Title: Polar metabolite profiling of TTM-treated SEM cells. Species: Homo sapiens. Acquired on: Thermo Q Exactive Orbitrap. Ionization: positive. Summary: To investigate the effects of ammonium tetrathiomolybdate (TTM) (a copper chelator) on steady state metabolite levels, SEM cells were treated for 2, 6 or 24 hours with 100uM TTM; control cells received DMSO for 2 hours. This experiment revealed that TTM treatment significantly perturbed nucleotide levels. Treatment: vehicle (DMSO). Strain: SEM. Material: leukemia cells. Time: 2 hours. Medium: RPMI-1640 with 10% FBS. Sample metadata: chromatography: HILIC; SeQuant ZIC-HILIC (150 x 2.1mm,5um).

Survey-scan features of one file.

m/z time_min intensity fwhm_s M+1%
237.197 1.00 3.0e6 95 -
790.563 1.36 4.2e6 15 48
904.593 1.36 3.1e6 9 56
838.561 1.36 2.2e6 13 44
902.396 1.36 2.0e6 9 53
906.608 1.36 1.7e6 14 43
695.360 1.36 1.7e6 12 42
788.546 1.36 1.3e6 9 41
627.536 1.36 1.3e6 13 52
943.423 1.36 1.2e6 10 69
721.509 1.36 9.9e5 17 -
836.546 1.38 1.9e6 13 61
538.521 1.38 1.5e6 14 38
880.591 1.38 1.4e6 14 52
762.531 1.38 1.1e6 9 45
766.539 1.40 2.9e6 23 48
854.571 1.40 2.7e6 12 51
700.574 1.40 2.4e6 17 -
684.204 1.40 1.6e6 10 62
748.527 1.40 1.4e6 16 58
722.513 1.40 1.4e6 17 32
794.569 1.40 1.2e6 25 41
610.185 1.40 9.8e5 10 50
760.586 1.42 8.5e7 29 46
786.602 1.42 7.8e7 28 49
732.556 1.42 4.6e7 24 46
758.571 1.42 3.7e7 22 46
808.587 1.42 1.9e7 18 51
810.602 1.42 1.8e7 24 50
784.587 1.42 1.6e7 23 48
832.587 1.42 1.0e7 16 60
782.571 1.42 1.0e7 21 -
812.617 1.42 9.8e6 28 -
806.571 1.42 9.6e6 16 54
834.602 1.42 9.5e6 16 48
746.571 1.42 7.4e6 36 43
814.633 1.42 6.6e6 35 -
730.540 1.42 6.6e6 21 47
744.556 1.42 5.3e6 37 46
752.560 1.42 4.2e6 37 47
768.554 1.42 4.1e6 30 49
772.586 1.42 4.0e6 28 56
836.616 1.42 3.9e6 24 55
744.592 1.42 3.9e6 29 -
747.611 1.42 3.9e6 36 -
756.555 1.42 3.5e6 21 53
774.601 1.42 3.4e6 28 48
780.555 1.42 3.4e6 16 54
84.509 1.42 3.3e6 23 -
705.588 1.42 3.2e6 37 -
774.638 1.42 3.0e6 46 -
750.543 1.42 2.9e6 28 52
87.399 1.42 2.8e6 10 -
856.586 1.42 2.8e6 12 46
794.607 1.42 2.7e6 24 60
768.591 1.42 2.7e6 24 -
724.529 1.42 2.6e6 23 -
792.556 1.42 2.4e6 22 45
770.569 1.42 2.3e6 30 45
838.632 1.42 2.1e6 24 55
718.540 1.42 2.1e6 35 -
804.553 1.42 1.9e6 13 39
830.571 1.42 1.8e6 16 62
770.606 1.42 1.8e6 26 -
81.394 1.42 1.8e6 22 -
754.574 1.42 1.7e6 59 -
792.592 1.42 1.6e6 16 58
84.621 1.42 1.4e6 25 -
778.575 1.42 1.4e6 29 -
798.637 1.42 1.4e6 28 35
84.285 1.42 1.4e6 18 -
705.528 1.42 1.4e6 21 -
87.511 1.42 1.3e6 24 -
858.601 1.42 1.3e6 13 56
776.556 1.42 1.3e6 31 -
654.334 1.42 1.3e6 13 40
184.074 1.42 1.2e6 33 -
726.544 1.42 1.2e6 32 43
860.617 1.42 1.1e6 16 50
87.624 1.42 1.1e6 36 -
796.585 1.42 1.0e6 24 47
798.601 1.42 9.8e5 25 -
706.540 1.44 5.1e6 26 41
773.626 1.44 1.5e6 36 -
766.575 1.46 1.7e6 21 43
87.398 1.46 1.6e6 5 -
742.540 1.46 1.0e6 26 45
746.608 1.48 7.6e6 36 -
734.566 1.48 7.3e6 26 28
718.576 1.48 7.1e6 28 48
783.575 1.48 4.7e6 21 -
813.622 1.48 4.4e6 26 -
796.622 1.48 2.6e6 24 67
716.560 1.48 2.1e6 28 44
84.508 1.48 2.0e6 25 -
745.596 1.48 1.8e6 29 -
818.640 1.48 1.6e6 36 -
800.617 1.48 1.5e6 28 49
399.251 1.48 1.4e6 23 -
769.595 1.48 1.3e6 22 -
81.393 1.48 1.0e6 25 -
716.524 1.48 1.0e6 22 54
788.617 1.50 3.9e7 36 44
703.576 1.50 2.3e7 35 42
393.287 1.50 1.6e7 23 23
772.623 1.50 3.4e6 35 -
704.526 1.50 3.4e6 18 -
815.637 1.50 3.1e6 36 37
763.598 1.50 2.3e6 35 -
701.558 1.50 2.2e6 24 32
377.264 1.50 1.7e6 21 15
862.628 1.50 1.5e6 30 49
675.544 1.50 1.4e6 28 -
844.653 1.50 1.4e6 47 54
725.532 1.50 1.3e6 26 -
421.318 1.52 3.9e6 21 25
775.642 1.52 1.3e6 47 -
483.065 1.54 1.2e6 44 23
434.314 1.56 9.7e6 23 26
376.260 1.56 7.4e6 24 -
442.038 1.56 2.4e6 17 18
150.064 1.56 1.1e6 26 -
315.123 1.58 3.3e6 23 22
360.181 1.58 2.6e6 24 25
474.011 1.58 2.4e6 21 22
332.150 1.58 2.2e6 24 23
149.060 1.61 1.2e7 24 -
311.186 1.61 1.5e6 13 19
706.593 1.61 9.7e5 37 32
269.175 1.63 2.0e6 18 16
163.076 1.65 2.0e6 24 16
522.357 1.65 1.5e6 30 33
251.165 1.67 3.3e6 17 17
280.137 1.67 1.8e6 54 -
496.342 1.67 1.3e6 33 -
309.228 1.71 1.0e6 32 -
524.373 1.73 2.1e6 29 -
160.043 1.75 1.7e6 27 -
393.160 1.75 1.3e6 31 23
813.685 1.77 1.7e6 63 -
335.107 1.79 2.2e6 25 19
84.509 1.79 1.6e6 13 -
251.186 1.79 1.4e6 60 -
730.576 1.86 1.1e6 65 41
264.079 1.94 1.3e6 30 -
84.509 1.98 1.0e6 24 -
380.165 2.00 1.5e6 29 22
226.181 2.05 1.3e6 31 13
74.097 2.09 2.7e6 6 -
459.069 2.09 2.0e6 18 26
517.123 2.09 1.2e6 16 27
360.363 2.29 1.0e7 69 26
192.160 2.29 5.2e6 20 9
239.149 2.29 2.3e6 22 11
153.103 2.36 1.4e6 20 -
195.123 2.40 7.4e6 42 8
114.092 2.44 1.3e6 57 -
198.077 2.52 1.8e6 53 10
125.071 2.61 5.5e6 44 7
151.097 2.61 3.5e6 17 6
334.339 2.61 1.5e6 61 -
332.332 2.71 4.7e7 62 25
169.098 2.71 1.0e7 21 9
221.056 2.71 3.4e6 16 12
212.056 2.71 1.9e6 17 10
138.055 2.71 1.2e6 23 -
122.097 2.73 3.0e6 180 -
187.061 2.73 2.0e6 43 10
109.076 2.73 1.6e6 24 -
461.360 2.73 1.0e6 195 -
178.098 2.79 1.1e6 21 -
79.021 2.81 1.3e7 6 -
417.022 2.81 1.4e6 18 25
83.061 2.83 7.9e6 21 4
475.076 2.83 1.3e6 18 22
155.082 2.85 1.1e8 17 8
137.071 2.85 1.0e7 20 8
184.061 2.85 1.8e6 20 11
108.069 2.85 9.8e5 17 -
79.021 2.86 1.7e7 14 2
324.066 2.86 1.2e6 17 18
304.300 2.88 3.6e7 54 21
199.108 2.88 2.5e6 22 -
179.082 2.88 1.3e6 23 -
140.071 2.90 1.3e6 24 -
123.056 2.98 2.6e6 22 -
141.066 3.00 7.0e6 20 7
126.055 3.08 6.5e6 26 7
95.061 3.10 2.6e6 20 5
185.082 3.11 1.1e6 33 -
243.113 3.13 2.8e6 13 -
201.088 3.13 2.0e6 21 -
477.952 3.15 3.0e6 45 -
187.108 3.15 1.3e6 30 10
121.076 3.19 6.5e6 24 9
139.087 3.21 6.4e6 10 9
289.092 3.21 2.7e6 17 16
127.039 3.21 2.3e6 20 7
208.109 3.23 9.9e5 21 13
185.093 3.25 3.7e8 30 9
